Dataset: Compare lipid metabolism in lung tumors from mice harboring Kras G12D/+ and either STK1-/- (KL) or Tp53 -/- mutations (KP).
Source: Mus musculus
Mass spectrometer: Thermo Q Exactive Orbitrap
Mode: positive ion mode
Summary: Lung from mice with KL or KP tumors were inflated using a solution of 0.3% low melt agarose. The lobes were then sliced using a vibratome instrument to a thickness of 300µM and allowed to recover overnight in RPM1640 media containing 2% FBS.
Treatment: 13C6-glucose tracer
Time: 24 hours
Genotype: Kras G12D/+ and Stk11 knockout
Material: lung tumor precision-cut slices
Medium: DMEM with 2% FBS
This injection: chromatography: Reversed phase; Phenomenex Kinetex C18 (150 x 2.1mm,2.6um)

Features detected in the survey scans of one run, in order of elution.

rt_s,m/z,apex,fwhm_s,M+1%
790,642.545,2.7e6,6,53
790,738.584,2.3e6,7,56
790,621.577,1.8e6,6,60
790,631.470,1.7e6,4,43
790,821.652,1.6e6,12,-
790,692.522,1.5e6,5,56
790,619.571,1.2e6,5,-
790,617.563,1.2e6,4,-
790,858.794,1.0e6,16,-
790,823.640,7.8e6,12,-
790,710.572,4.6e6,13,53
790,625.591,2.9e6,5,-
790,883.794,1.9e6,12,-
790,802.678,1.3e6,13,-
790,592.560,1.1e6,5,-
790,869.664,1.0e6,13,-
790,880.688,1.0e6,4,60
790,751.630,9.2e5,9,-
790,800.619,8.7e5,9,-
790,804.639,8.6e5,10,-
790,958.864,8.3e5,4,-
791,927.821,8.9e5,26,-
791,829.737,1.4e6,5,53
791,954.848,1.3e6,19,-
791,586.540,1.2e6,7,-
791,821.711,9.4e5,8,-
792,835.667,5.6e6,6,54
792,1122.774,3.4e6,5,78
792,894.704,2.4e6,13,58
792,872.616,2.1e6,6,80
792,825.724,1.7e6,6,51
792,860.805,1.3e6,16,-
792,823.717,1.3e6,6,-
792,730.539,8.9e5,29,-
792,805.643,9.6e5,8,-
792,853.777,8.9e5,15,-
793,802.632,6.7e6,9,52
793,790.559,2.1e6,31,-
793,668.521,1.8e6,7,49
793,587.547,9.0e5,6,-
793,665.511,3.2e6,6,50
794,901.804,6.5e6,9,-
794,914.663,5.4e6,7,51
794,843.658,2.8e6,11,61
794,620.597,1.8e6,6,49
794,917.673,1.1e6,6,-
794,770.605,8.1e5,5,-
794,618.546,5.9e6,6,44
794,646.540,5.3e6,6,48
794,628.528,3.1e6,5,39
794,852.745,1.1e6,17,-
795,754.619,8.8e6,7,50
795,772.621,6.7e6,8,51
795,625.519,5.3e6,6,43
795,713.582,1.9e6,14,64
795,723.684,1.3e6,21,-
795,825.684,7.0e6,7,62
795,698.255,3.3e6,6,61
795,664.623,2.3e6,6,45
795,802.573,2.1e6,7,47
795,1098.773,2.0e6,5,77
795,778.656,1.8e6,6,65
795,666.546,1.7e6,5,63
795,916.669,9.5e5,7,-
796,806.606,3.9e6,8,-
796,1276.354,3.5e6,9,108
796,763.594,1.2e6,8,-
796,603.572,4.9e6,5,34
796,877.726,1.2e6,7,-
796,888.802,9.1e5,21,-
796,799.606,8.5e5,5,-
796,601.551,8.3e5,4,-
797,848.616,8.7e6,6,59
797,568.535,5.5e6,5,39
797,854.707,5.3e6,6,-
797,563.503,3.4e6,6,40
797,641.511,3.4e6,5,37
797,598.540,3.1e6,7,41
797,932.807,2.9e6,25,85
797,951.741,2.5e6,9,-
797,846.637,2.1e6,8,54
797,938.793,1.2e6,7,-
797,922.714,9.5e5,11,-
797,712.608,9.4e5,20,-
797,722.681,2.2e6,19,-
797,733.594,2.0e6,5,-
797,620.534,1.9e6,7,33
797,941.803,1.7e6,9,66
797,698.593,1.3e6,6,55
797,626.572,1.3e6,8,52
797,775.668,1.1e6,5,-
797,880.737,1.1e6,5,-
797,614.587,1.1e6,4,-
797,566.513,9.8e5,5,-
797,879.744,8.1e5,11,-
798,616.530,6.0e6,5,41
798,732.591,2.6e6,5,-
798,690.586,2.0e6,7,-
798,632.597,1.3e6,5,-
799,604.529,8.1e6,5,44
799,920.709,4.1e6,11,-
799,1074.773,3.6e6,5,80
799,893.674,2.6e6,5,48
799,855.712,2.4e6,6,45
799,756.589,2.3e6,14,50
799,830.672,1.9e6,13,-
799,952.744,1.7e6,6,39
799,644.521,1.3e6,5,-
799,828.647,9.4e5,13,-
799,619.530,4.5e6,6,-
799,929.790,2.4e6,7,45
799,882.754,1.2e6,7,65
799,1079.946,9.4e5,9,-
800,782.607,6.6e6,9,64
800,809.651,5.5e6,5,52
800,910.819,1.3e6,15,-
800,691.589,9.4e5,8,-
800,689.582,4.4e6,7,-
800,850.669,3.7e6,7,53
800,921.713,2.4e6,14,-
800,802.690,2.1e6,6,-
800,798.692,1.8e6,4,55
800,911.820,1.8e6,8,-
800,785.617,1.4e6,6,54
800,903.812,1.0e6,15,-
800,630.618,9.7e5,10,-
800,831.676,9.7e5,10,-
800,808.617,9.2e5,7,-
800,700.609,8.9e5,4,-
801,810.682,6.3e6,5,46
801,1050.773,1.0e6,5,-
801,686.572,7.7e6,8,41
801,642.545,2.5e6,6,-
801,672.555,1.7e6,5,-
802,771.638,4.5e6,11,43
802,793.675,2.5e6,6,-
802,630.545,1.3e6,6,-
802,1600.346,2.3e6,5,96
802,831.608,9.8e5,6,-
803,825.725,1.8e6,7,-
803,669.545,1.4e6,7,67
803,792.671,4.1e6,12,-
803,825.747,9.4e5,2,-
804,827.731,2.4e6,8,-
804,830.607,2.4e6,6,-
804,576.571,1.9e6,4,29
804,594.582,1.7e6,5,42
804,852.647,1.3e6,7,-
804,1593.268,9.8e5,5,105
804,527.504,9.2e5,4,-
804,794.677,9.0e5,11,-
804,631.549,8.8e5,5,-
804,823.716,1.4e6,6,48
804,940.681,1.1e6,7,-
804,906.803,1.0e6,21,-
804,744.592,1.0e6,2,-
804,1051.778,9.2e5,4,-
805,618.546,2.5e6,7,-
805,829.735,2.5e6,6,40
805,791.637,1.6e6,8,-
805,826.728,1.3e6,7,-
805,793.643,1.3e6,9,-
805,1026.774,1.1e6,11,80
805,851.640,2.0e6,14,-
805,1630.374,1.7e6,4,-
805,670.613,9.8e5,5,-
805,828.735,9.3e5,14,-
805,721.594,8.3e5,10,-
806,901.802,7.4e6,5,-
806,824.615,4.9e6,6,44
806,790.633,4.0e6,8,-
806,879.745,9.9e5,6,-
807,848.652,4.4e6,8,53
807,873.688,8.8e5,12,-
807,905.799,1.9e6,21,-
807,844.722,1.5e6,13,-
807,926.760,1.3e6,13,-
808,627.641,8.8e6,5,43
808,619.549,1.1e6,7,-
808,609.631,7.7e6,5,45
808,869.674,6.3e6,7,45
808,854.800,1.1e6,21,-
808,644.561,9.4e5,4,-
808,626.635,8.6e5,6,-
808,1780.527,8.3e5,5,-
809,806.607,5.3e6,8,60
809,714.624,5.0e6,6,53
809,881.780,3.2e6,26,-
809,782.607,3.2e6,9,59
809,907.807,1.6e6,21,-
810,599.584,2.9e6,5,54
810,838.677,2.5e6,10,56
810,843.716,2.0e6,14,-
810,826.659,1.6e6,9,51
810,569.514,5.1e6,5,40
810,591.496,4.7e6,6,40
810,568.560,4.1e6,6,40
810,594.506,3.2e6,5,29
810,820.707,3.0e6,14,-
810,601.591,2.9e6,5,-
